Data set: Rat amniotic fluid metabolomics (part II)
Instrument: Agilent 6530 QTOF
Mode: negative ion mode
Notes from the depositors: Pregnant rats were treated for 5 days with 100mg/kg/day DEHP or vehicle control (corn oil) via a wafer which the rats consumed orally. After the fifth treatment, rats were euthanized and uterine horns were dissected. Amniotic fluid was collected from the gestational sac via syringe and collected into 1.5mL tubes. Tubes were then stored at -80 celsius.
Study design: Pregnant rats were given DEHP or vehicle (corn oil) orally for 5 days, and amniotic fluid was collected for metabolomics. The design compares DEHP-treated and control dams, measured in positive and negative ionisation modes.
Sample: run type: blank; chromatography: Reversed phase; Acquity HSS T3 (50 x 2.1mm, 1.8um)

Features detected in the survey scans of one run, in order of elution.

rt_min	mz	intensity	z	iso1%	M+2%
26.30	603.476	6.5e3	1	37	39
26.30	940.619	1.5e3	1	93	-
26.31	844.650	1.7e3	1	59	-
26.32	834.661	1.4e3	-	-	-
26.32	818.628	1.5e3	-	-	-
26.33	889.618	2.5e3	1	46	53
26.34	899.647	7.7e3	1	58	-
26.34	917.608	3.3e3	1	65	24
26.34	967.634	2.9e3	1	55	23
26.35	821.631	6.3e3	1	50	50
26.35	961.619	3.9e3	1	56	24
26.36	664.589	5.9e3	1	47	-
26.36	207.923	2.2e3	-	-	-
26.37	778.574	2.7e3	1	51	-
26.42	679.508	1.9e3	-	-	-
26.42	428.188	1.6e3	1	39	-
26.42	218.955	1.6e3	-	-	-
26.43	173.956	3.0e3	-	-	-
26.44	989.640	1.4e3	-	-	-
26.45	883.535	1.7e3	-	-	-
26.45	231.931	1.6e3	-	-	-
26.46	977.606	1.6e3	1	62	51
26.47	915.635	3.7e3	1	54	66
26.47	622.578	1.6e3	1	45	-
26.47	943.623	6.6e3	1	68	26
26.47	987.634	6.3e3	1	61	-
26.47	993.651	4.0e3	1	60	25
26.47	860.682	2.7e3	-	-	-
26.47	983.620	1.8e3	1	60	-
26.48	612.551	1.7e3	1	59	58
26.48	754.576	1.4e3	1	54	49
26.49	612.547	2.1e3	1	46	46
26.50	842.674	1.6e3	-	-	-
26.51	690.605	9.5e3	1	52	12
26.55	155.866	1.7e3	-	-	-
26.57	639.521	5.9e3	1	47	12
26.57	135.898	1.6e3	-	-	-
26.58	754.360	3.1e3	1	45	96
26.60	465.305	4.0e3	-	-	-
26.60	230.872	2.0e3	-	-	-
26.60	284.879	1.7e3	-	-	-
26.62	193.856	1.5e3	-	-	-
26.63	201.886	2.2e3	-	-	-
26.66	197.808	1.7e3	-	-	-
26.67	860.643	1.9e3	1	51	26
26.67	868.644	3.0e3	1	53	-
26.69	796.577	1.5e3	-	-	-
26.70	207.923	2.0e3	1	22	-
26.71	915.636	2.7e3	-	-	-
26.71	850.647	1.5e3	-	-	-
26.72	943.623	3.6e3	1	79	32
26.72	738.535	2.0e3	1	62	24
26.72	218.955	1.7e3	-	-	-
26.72	925.664	9.1e3	1	51	-
26.72	642.561	2.5e3	1	45	46
26.73	847.650	6.9e3	1	53	50
26.73	987.634	4.0e3	1	68	-
26.73	993.653	3.1e3	1	59	-
26.73	860.661	1.9e3	-	-	-
26.74	173.956	3.1e3	-	-	-
26.74	845.674	2.1e3	1	61	-
26.76	160.842	1.6e3	-	-	-
26.77	138.896	1.8e3	-	-	-
26.77	171.138	1.5e3	-	-	-
26.80	764.548	1.5e3	1	78	-
26.80	130.878	1.4e3	-	-	-
26.83	894.659	3.6e3	1	50	19
26.85	304.913	1.8e3	-	-	-
26.86	466.308	1.4e3	-	-	-
26.87	173.958	1.6e3	-	-	-
26.87	665.536	7.1e3	1	42	13
26.87	780.376	2.8e3	-	-	-
26.87	782.371	2.4e3	1	51	46
26.89	871.690	3.4e3	1	65	24
26.92	284.877	2.2e3	-	-	-
26.92	197.808	1.7e3	-	-	-
26.99	835.648	1.9e3	1	58	53
27.01	845.675	9.3e3	1	51	19
27.01	835.641	1.7e3	1	64	58
27.02	913.663	2.7e3	1	62	-
27.02	859.688	2.2e3	1	53	-
27.02	138.895	1.7e3	-	-	-
27.02	128.881	1.5e3	-	-	-
27.03	173.927	4.0e3	-	-	-
27.04	668.576	5.3e3	1	47	38
27.05	764.551	7.9e3	1	57	21
27.05	678.606	1.9e3	1	47	-
27.12	199.849	1.8e3	-	-	-
27.16	232.913	1.4e3	-	-	-
27.17	942.637	1.8e3	-	-	-
27.17	201.885	2.4e3	-	-	-
27.19	191.861	2.6e3	-	-	-
27.22	249.843	1.7e3	-	-	-
27.24	920.675	3.1e3	1	70	28
27.25	260.901	1.5e3	-	-	-
27.26	304.912	1.7e3	-	-	-
27.32	859.534	1.9e3	1	57	-
27.33	656.577	2.6e3	1	49	45
27.33	752.552	4.9e3	1	62	20
27.38	599.320	3.4e3	1	28	-
